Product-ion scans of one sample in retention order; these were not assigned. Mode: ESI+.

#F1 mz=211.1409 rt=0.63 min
{115.052, 100}
{98.054, 75}
{114.090, 71}
{138.126, 62}
{91.050, 28}
{125.063, 21}
{95.074, 21}
{107.054, 17}
{112.029, 17}
{127.087, 16}
{151.074, 14}
{109.083, 14}
{108.067, 13}
{211.137, 12}
{168.066, 11}
{183.155, 11}
{137.065, 10}
{126.065, 9}
{93.065, 9}
{105.064, 9}
{110.089, 9}
{153.082, 9}
{155.153, 9}
{96.082, 8}
{116.066, 7}
{154.066, 7}
{155.080, 7}
{97.042, 6}

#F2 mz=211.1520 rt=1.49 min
{114.088, 100}
{98.053, 57}
{115.053, 38}
{95.079, 25}
{138.133, 22}
{107.083, 21}
{109.098, 21}
{91.048, 19}
{140.048, 17}
{89.034, 14}
{96.077, 11}
{99.077, 10}
{125.063, 10}
{155.146, 9}
{169.069, 9}
{154.075, 9}
{100.069, 9}
{108.080, 8}
{97.069, 7}
{113.054, 7}
{121.101, 7}
{126.070, 7}
{139.121, 7}
{141.058, 7}
{123.084, 7}
{140.150, 7}
{105.065, 7}
{104.034, 6}

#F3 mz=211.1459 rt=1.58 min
{114.094, 100}
{98.054, 74}
{115.051, 66}
{138.128, 57}
{95.077, 32}
{109.093, 23}
{91.050, 21}
{155.156, 19}
{127.085, 18}
{211.146, 18}
{153.064, 17}
{154.076, 16}
{125.063, 15}
{107.085, 14}
{92.053, 14}
{105.067, 12}
{99.054, 11}
{86.088, 10}
{110.068, 9}
{97.035, 9}
{121.058, 9}
{167.165, 9}
{142.061, 8}
{152.958, 8}
{141.080, 8}
{166.132, 7}
{168.064, 7}
{117.043, 7}

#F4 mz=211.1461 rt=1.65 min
{114.090, 100}
{115.052, 57}
{98.056, 52}
{138.124, 38}
{109.092, 27}
{91.047, 19}
{183.159, 18}
{127.088, 14}
{97.062, 11}
{140.056, 10}
{169.078, 10}
{137.079, 10}
{93.064, 10}
{110.071, 10}
{95.081, 9}
{105.066, 9}
{153.059, 9}
{123.079, 8}
{100.066, 8}
{168.063, 7}
{154.075, 7}
{125.067, 7}
{166.121, 7}
{112.036, 6}
{103.050, 6}
{119.064, 6}
{132.057, 6}
{108.061, 6}

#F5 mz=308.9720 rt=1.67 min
{297.124, 100}
{136.967, 42}
{279.113, 42}
{283.129, 37}
{115.064, 33}
{107.082, 31}
{105.070, 28}
{149.039, 28}
{154.986, 27}
{277.087, 23}
{174.977, 21}
{281.160, 21}
{150.123, 20}
{260.068, 19}
{213.028, 18}
{117.077, 18}
{161.003, 17}
{158.093, 17}
{281.093, 17}
{151.034, 16}
{205.044, 15}
{264.007, 15}
{247.110, 15}
{288.108, 14}
{264.972, 13}
{265.079, 13}
{144.048, 13}
{275.973, 13}

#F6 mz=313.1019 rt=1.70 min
{313.102, 100}
{297.125, 47}
{91.048, 40}
{298.128, 28}
{117.061, 21}
{279.126, 20}
{295.111, 20}
{267.052, 19}
{299.086, 18}
{265.069, 17}
{287.147, 14}
{303.147, 13}
{283.105, 12}
{267.152, 11}
{285.082, 11}
{311.077, 10}
{286.047, 9}
{191.027, 9}
{296.076, 9}
{118.059, 9}
{147.039, 8}
{273.058, 8}
{281.168, 8}
{123.089, 7}
{269.135, 7}
{311.273, 7}
{94.059, 7}
{121.101, 7}

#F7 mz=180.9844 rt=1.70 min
{121.062, 100}
{103.053, 32}
{104.057, 11}
{91.053, 10}
{93.069, 8}
{105.958, 8}
{122.064, 7}
{113.058, 5}
{115.009, 5}
{108.963, 5}
{117.068, 5}
{119.013, 4}
{92.061, 4}

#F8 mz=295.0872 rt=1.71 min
{285.109, 100}
{91.050, 62}
{277.137, 48}
{117.066, 41}
{109.086, 39}
{265.106, 33}
{283.117, 29}
{295.088, 27}
{130.064, 26}
{157.007, 24}
{106.078, 24}
{284.136, 24}
{267.105, 23}
{286.108, 23}
{107.051, 22}
{108.101, 21}
{122.115, 21}
{278.213, 21}
{105.067, 21}
{187.048, 21}
{92.052, 20}
{138.092, 20}
{124.013, 20}
{178.927, 20}
{147.013, 19}
{217.018, 19}
{98.973, 19}
{102.916, 19}

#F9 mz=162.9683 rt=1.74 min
{105.068, 100}
{103.051, 18}
{106.071, 11}
{117.072, 7}

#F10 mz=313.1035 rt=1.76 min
{101.001, 100}
{299.082, 47}
{311.206, 47}
{268.123, 45}
{285.164, 41}
{146.020, 40}
{167.032, 40}
{281.077, 40}
{303.137, 40}
{142.042, 39}
{298.851, 38}
{265.842, 36}
{295.177, 33}
{128.032, 33}
{284.142, 32}
{295.086, 32}
{297.119, 32}
{304.175, 32}
{91.059, 29}
{111.108, 29}
{265.052, 29}
{271.027, 29}
{297.219, 29}
{135.050, 29}
{268.982, 28}
{147.047, 27}
{166.072, 27}
{251.139, 27}

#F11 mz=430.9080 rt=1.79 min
{158.962, 100}
{226.953, 27}
{305.150, 25}
{385.150, 25}
{362.040, 24}
{292.919, 21}
{317.874, 21}
{295.077, 20}
{362.233, 19}
{413.277, 16}
{259.154, 15}
{362.943, 15}
{204.036, 14}
{363.921, 12}
{226.118, 11}
{205.247, 8}
{262.937, 6}
{351.228, 6}
{387.348, 6}
{149.960, 5}
{184.037, 5}

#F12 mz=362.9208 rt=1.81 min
{90.971, 100}
{158.964, 83}
{160.986, 29}
{361.267, 28}
{125.062, 26}
{294.951, 22}
{330.367, 22}
{125.828, 18}
{91.972, 17}
{225.254, 11}
{214.968, 6}
{221.028, 6}
{132.064, 5}
{104.049, 4}

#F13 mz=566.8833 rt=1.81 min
{362.931, 100}
{294.936, 59}
{430.916, 39}
{90.967, 29}
{431.920, 25}
{288.927, 21}
{356.896, 18}
{276.980, 14}
{315.143, 14}
{498.886, 13}
{300.920, 13}
{499.888, 13}
{546.963, 12}
{334.051, 11}
{306.940, 10}
{402.909, 10}
{450.962, 10}
{470.896, 10}
{108.951, 10}
{362.064, 10}
{296.005, 10}
{158.972, 10}
{301.197, 10}
{384.849, 10}
{343.004, 9}
{288.045, 9}
{299.004, 9}
{418.986, 8}

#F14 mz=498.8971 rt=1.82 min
{362.919, 100}
{296.949, 65}
{430.913, 63}
{122.921, 52}
{90.969, 46}
{288.927, 46}
{344.952, 44}
{195.109, 43}
{144.071, 42}
{301.136, 41}
{455.919, 40}
{366.055, 39}
{289.182, 37}
{274.950, 35}
{226.936, 32}
{473.365, 29}
{315.147, 27}
{483.383, 26}
{364.958, 25}
{357.040, 24}
{368.241, 24}
{492.280, 18}
{319.185, 17}
{295.005, 16}
{429.213, 15}
{451.996, 12}
{322.340, 10}
{342.281, 10}

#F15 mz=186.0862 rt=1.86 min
{110.050, 100}
{107.057, 45}
{130.055, 43}
{115.055, 40}
{144.054, 38}
{87.086, 36}
{96.959, 32}
{86.093, 32}
{99.049, 32}
{105.066, 28}
{109.081, 12}
{155.190, 6}
{137.092, 5}

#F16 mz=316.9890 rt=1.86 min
{106.082, 100}
{315.250, 76}
{108.991, 55}
{298.128, 52}
{279.097, 51}
{297.139, 49}
{303.110, 46}
{285.299, 44}
{291.085, 44}
{147.109, 43}
{119.078, 42}
{130.173, 38}
{299.166, 35}
{157.061, 33}
{115.073, 32}
{118.066, 32}
{106.951, 30}
{315.159, 26}
{303.737, 13}
{221.266, 12}
{64.949, 11}
{279.700, 10}
{94.036, 9}
{159.975, 9}

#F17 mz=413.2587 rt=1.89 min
{287.135, 100}
{337.209, 73}
{301.132, 72}
{398.191, 70}
{117.061, 69}
{248.906, 64}
{339.018, 62}
{168.132, 59}
{279.155, 53}
{333.280, 53}
{302.140, 52}
{395.153, 52}
{341.159, 50}
{325.231, 48}
{275.150, 47}
{293.029, 47}
{289.049, 41}
{396.158, 39}
{301.263, 27}
{252.307, 25}
{334.182, 25}
{351.199, 25}
{311.135, 23}
{405.187, 23}
{268.965, 20}
{364.312, 20}
{411.343, 19}
{345.183, 17}

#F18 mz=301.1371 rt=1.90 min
{301.141, 100}
{105.077, 47}
{91.044, 45}
{100.067, 44}
{128.899, 42}
{299.193, 42}
{126.999, 40}
{136.950, 35}
{98.049, 34}
{110.048, 34}
{120.042, 31}
{129.088, 31}
{154.068, 31}
{133.091, 30}
{283.195, 29}
{107.059, 26}
{115.059, 23}
{122.009, 21}
{123.086, 14}
{142.112, 8}
{183.973, 7}

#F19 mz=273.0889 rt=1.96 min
{127.075, 100}
{98.053, 37}
{96.042, 35}
{151.060, 29}
{271.110, 27}
{110.047, 27}
{121.055, 27}
{116.101, 24}
{149.042, 23}
{113.070, 19}
{124.057, 19}
{128.069, 18}
{118.122, 17}
{149.128, 16}
{130.056, 16}
{105.082, 15}
{112.045, 15}
{137.008, 15}
{111.041, 15}
{139.050, 14}
{122.105, 14}
{119.081, 13}
{107.043, 13}
{256.085, 13}
{111.126, 12}
{197.781, 12}
{123.065, 12}
{109.060, 11}

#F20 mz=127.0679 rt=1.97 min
{108.046, 100}
{127.070, 20}
{109.035, 11}

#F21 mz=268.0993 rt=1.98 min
{136.061, 100}
{119.033, 22}
{137.055, 11}

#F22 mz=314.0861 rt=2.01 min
{136.060, 100}
{97.023, 77}
{137.051, 16}
{296.076, 12}
{119.031, 11}
{108.044, 5}
{110.060, 4}

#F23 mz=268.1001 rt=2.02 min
{136.061, 100}
{119.033, 32}
{137.054, 12}

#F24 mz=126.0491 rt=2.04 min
{108.048, 100}
{126.051, 52}
{124.071, 27}
{109.057, 18}
{107.069, 9}

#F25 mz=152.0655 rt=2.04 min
{136.076, 100}
{108.072, 92}
{109.052, 84}
{94.058, 66}
{93.047, 63}
{110.049, 54}
{91.050, 43}
{135.088, 32}
{106.067, 26}
{117.056, 26}
{138.058, 24}
{121.042, 19}
{127.056, 18}
{134.098, 18}
{104.048, 16}
{131.064, 15}
{95.062, 15}
{124.093, 14}
{137.070, 14}
{111.087, 13}
{120.061, 13}
{104.986, 13}
{107.076, 13}
{119.066, 13}
{96.039, 12}
{94.900, 6}
{106.988, 5}
{128.916, 5}

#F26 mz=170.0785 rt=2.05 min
{134.059, 100}
{94.059, 53}
{106.068, 53}
{111.049, 43}
{135.061, 32}
{124.072, 31}
{127.077, 27}
{152.061, 25}
{123.072, 16}
{108.038, 16}
{150.083, 16}
{139.064, 12}
{107.061, 12}
{122.072, 12}
{153.095, 10}
{96.055, 10}
{140.062, 10}
{95.055, 9}
{109.095, 9}
{126.051, 9}
{93.054, 9}
{97.042, 9}
{110.044, 8}
{91.052, 8}
{98.094, 7}
{99.067, 7}
{115.057, 6}
{168.101, 5}

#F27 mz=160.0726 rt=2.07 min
{130.064, 100}
{115.052, 61}
{132.079, 36}
{103.049, 35}
{117.056, 23}
{131.067, 12}
{102.043, 11}
{116.053, 11}
{128.045, 10}
{143.071, 8}
{142.064, 8}
{89.032, 8}
{104.050, 8}

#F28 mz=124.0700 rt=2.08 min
{108.041, 100}
{124.073, 63}
{109.044, 41}
{108.139, 8}

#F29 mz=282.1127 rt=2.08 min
{150.077, 100}
{123.070, 33}
{108.040, 22}
{136.061, 19}
{94.035, 16}
{137.047, 14}
{110.034, 13}
{122.065, 12}
{130.065, 11}
{124.059, 9}
{151.070, 8}
{152.057, 8}
{119.037, 7}
{109.047, 7}
{135.044, 6}
{106.040, 6}
{280.108, 5}
{133.051, 5}
{104.047, 4}
{142.060, 4}
{160.079, 4}

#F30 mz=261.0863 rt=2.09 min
{141.063, 100}
{124.071, 95}
{122.060, 84}
{261.083, 80}
{103.050, 67}
{130.061, 63}
{197.095, 55}
{135.089, 54}
{121.071, 40}
{127.066, 40}
{118.073, 39}
{113.042, 38}
{108.063, 37}
{112.040, 36}
{110.059, 35}
{126.041, 34}
{123.059, 33}
{96.043, 33}
{109.079, 30}
{107.057, 30}
{144.081, 29}
{117.058, 28}
{98.058, 26}
{128.035, 25}
{137.073, 24}
{106.059, 24}
{114.056, 24}
{146.062, 24}

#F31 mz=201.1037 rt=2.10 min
{124.074, 100}
{130.061, 21}
{109.054, 17}
{103.050, 13}
{125.074, 10}
{102.089, 8}
{94.060, 8}
{121.060, 6}
{123.061, 6}
{119.055, 5}
{131.061, 4}

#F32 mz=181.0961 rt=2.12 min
{122.058, 100}
{121.069, 89}
{125.072, 65}
{94.055, 63}
{95.998, 47}
{165.059, 43}
{136.078, 40}
{93.049, 38}
{103.050, 37}
{110.055, 37}
{105.040, 36}
{134.095, 36}
{179.144, 36}
{96.040, 36}
{122.003, 33}
{124.074, 32}
{119.060, 31}
{101.113, 30}
{107.060, 29}
{91.047, 28}
{111.006, 28}
{118.065, 26}
{131.063, 26}
{126.067, 26}
{140.080, 25}
{151.078, 25}
{106.061, 24}
{100.997, 22}

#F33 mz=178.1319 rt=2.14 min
{100.107, 100}
{178.135, 25}
{121.072, 14}
{108.078, 9}
{101.114, 8}
{93.056, 7}
{91.049, 6}
{119.069, 6}
{136.105, 6}
{94.064, 5}
{118.051, 5}
{137.101, 5}
{104.048, 4}

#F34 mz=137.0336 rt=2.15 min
{110.094, 100}
{123.063, 73}
{122.061, 59}
{95.072, 16}
{69.049, 9}

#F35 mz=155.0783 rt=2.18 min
{136.072, 100}
{108.072, 64}
{99.086, 62}
{127.084, 50}
{137.095, 47}
{102.035, 43}
{110.041, 42}
{111.031, 41}
{95.016, 33}
{120.044, 33}
{91.033, 25}
{101.050, 23}
{114.056, 23}
{91.095, 19}
{109.044, 15}
{66.947, 8}

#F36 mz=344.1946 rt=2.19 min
{100.108, 100}
{136.062, 23}
{268.102, 17}
{125.066, 8}
{101.110, 5}

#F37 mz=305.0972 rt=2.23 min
{277.108, 100}
{113.028, 73}
{110.061, 55}
{123.072, 48}
{124.081, 40}
{122.067, 39}
{96.039, 36}
{108.044, 35}
{138.042, 25}
{107.053, 22}
{144.057, 18}
{126.067, 17}
{100.099, 15}
{120.046, 15}
{136.029, 15}
{303.135, 15}
{251.109, 14}
{109.052, 13}
{129.072, 13}
{103.048, 12}
{153.033, 12}
{150.135, 12}
{163.122, 12}
{227.018, 12}
{290.067, 12}
{117.060, 11}
{287.238, 11}
{274.186, 11}

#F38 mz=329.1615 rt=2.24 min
{105.066, 100}
{136.063, 75}
{137.046, 70}
{313.149, 24}
{107.045, 24}
{97.013, 21}
{327.074, 21}
{285.977, 19}
{108.047, 19}
{109.071, 18}
{92.054, 16}
{144.072, 15}
{155.085, 15}
{111.058, 14}
{146.057, 14}
{297.895, 14}
{108.951, 14}
{122.120, 13}
{125.050, 13}
{294.080, 13}
{103.052, 13}
{139.082, 13}
{253.039, 13}
{282.091, 13}
{96.002, 12}
{182.086, 12}
{275.116, 12}
{298.133, 12}

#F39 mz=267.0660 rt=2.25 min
{136.061, 100}
{119.034, 23}
{137.059, 14}
{123.082, 9}
{120.037, 8}
{139.061, 6}
{110.050, 6}
{103.016, 5}
{265.109, 5}
{122.076, 4}

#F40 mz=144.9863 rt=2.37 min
{112.020, 100}
{113.028, 65}
{114.025, 56}
{103.059, 25}
{115.026, 16}
{74.901, 5}

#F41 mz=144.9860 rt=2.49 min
{113.028, 100}
{137.979, 44}
{115.038, 37}
{114.049, 26}
{137.079, 21}
{99.992, 11}
{51.966, 9}

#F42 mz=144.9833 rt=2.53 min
{113.034, 100}
{115.033, 42}
{112.015, 30}
{63.960, 4}

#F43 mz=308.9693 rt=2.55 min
{155.080, 100}
{127.081, 73}
{113.041, 63}
{136.059, 54}
{121.029, 43}
{147.050, 41}
{156.082, 41}
{99.039, 39}
{119.014, 37}
{160.054, 37}
{161.127, 37}
{93.062, 36}
{123.064, 36}
{138.041, 35}
{152.063, 34}
{111.128, 33}
{97.050, 33}
{105.067, 32}
{126.051, 32}
{137.020, 30}
{96.035, 28}
{110.050, 28}
{124.029, 28}
{124.078, 28}
{139.108, 28}
{107.043, 27}
{116.033, 27}
{157.179, 25}

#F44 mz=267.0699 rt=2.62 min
{136.062, 100}
{119.035, 23}
{137.052, 15}
{127.075, 8}
{110.029, 6}
{94.036, 6}
{155.082, 5}

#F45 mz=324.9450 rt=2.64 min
{113.031, 100}
{105.069, 54}
{103.047, 30}
{115.029, 15}
{120.080, 14}
{114.035, 13}
{152.945, 11}
{122.092, 11}
{123.038, 11}
{181.104, 10}
{128.924, 10}
{144.048, 10}
{121.051, 9}
{178.989, 9}
{264.933, 9}
{99.087, 9}
{266.060, 9}
{277.093, 9}
{307.113, 9}
{104.989, 8}
{127.042, 8}
{155.943, 8}
{262.112, 8}
{308.100, 8}
{140.968, 8}
{101.106, 8}
{186.929, 8}
{145.066, 8}

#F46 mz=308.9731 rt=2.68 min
{155.081, 100}
{123.052, 47}
{119.042, 41}
{272.061, 32}
{107.050, 31}
{113.036, 30}
{110.063, 25}
{112.027, 25}
{103.046, 25}
{281.092, 23}
{99.097, 22}
{156.072, 22}
{123.110, 22}
{180.960, 22}
{91.046, 21}
{154.062, 21}
{267.012, 21}
{100.091, 21}
{118.071, 20}
{292.094, 20}
{127.079, 20}
{291.082, 20}
{164.115, 19}
{96.043, 17}
{149.023, 16}
{93.043, 16}
{144.072, 16}
{122.072, 14}

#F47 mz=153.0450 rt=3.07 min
{110.035, 100}
{127.082, 22}
{98.029, 14}
{108.013, 14}
{123.084, 14}
{109.062, 9}
{99.086, 9}
{125.135, 8}

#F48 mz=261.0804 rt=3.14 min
{121.078, 100}
{120.064, 69}
{126.053, 68}
{110.054, 62}
{112.043, 52}
{141.061, 48}
{114.080, 47}
{99.031, 45}
{92.058, 43}
{122.069, 42}
{113.057, 42}
{91.056, 41}
{93.066, 41}
{169.097, 40}
{104.051, 38}
{117.050, 38}
{123.063, 38}
{156.090, 38}
{197.109, 36}
{134.952, 34}
{94.065, 32}
{103.071, 31}
{146.072, 31}
{261.084, 30}
{259.145, 29}
{147.103, 28}
{151.077, 27}
{95.045, 26}

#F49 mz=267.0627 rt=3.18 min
{136.060, 100}
{119.034, 24}
{137.046, 13}
{127.076, 9}
{110.044, 6}
{91.047, 5}

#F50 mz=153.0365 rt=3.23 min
{127.084, 100}
{135.093, 35}
{110.046, 32}
{128.034, 32}

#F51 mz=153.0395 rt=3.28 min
{110.033, 100}
{153.038, 43}
{98.056, 22}
{122.062, 16}
{93.001, 15}
{109.077, 11}
{111.011, 8}
{113.013, 5}

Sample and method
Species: Streptomyces
MS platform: GCT
Material: bacterial culture isolated from marine sponge
Setting: marine sponge-associated
Project: Streptomyces from around Sabang island
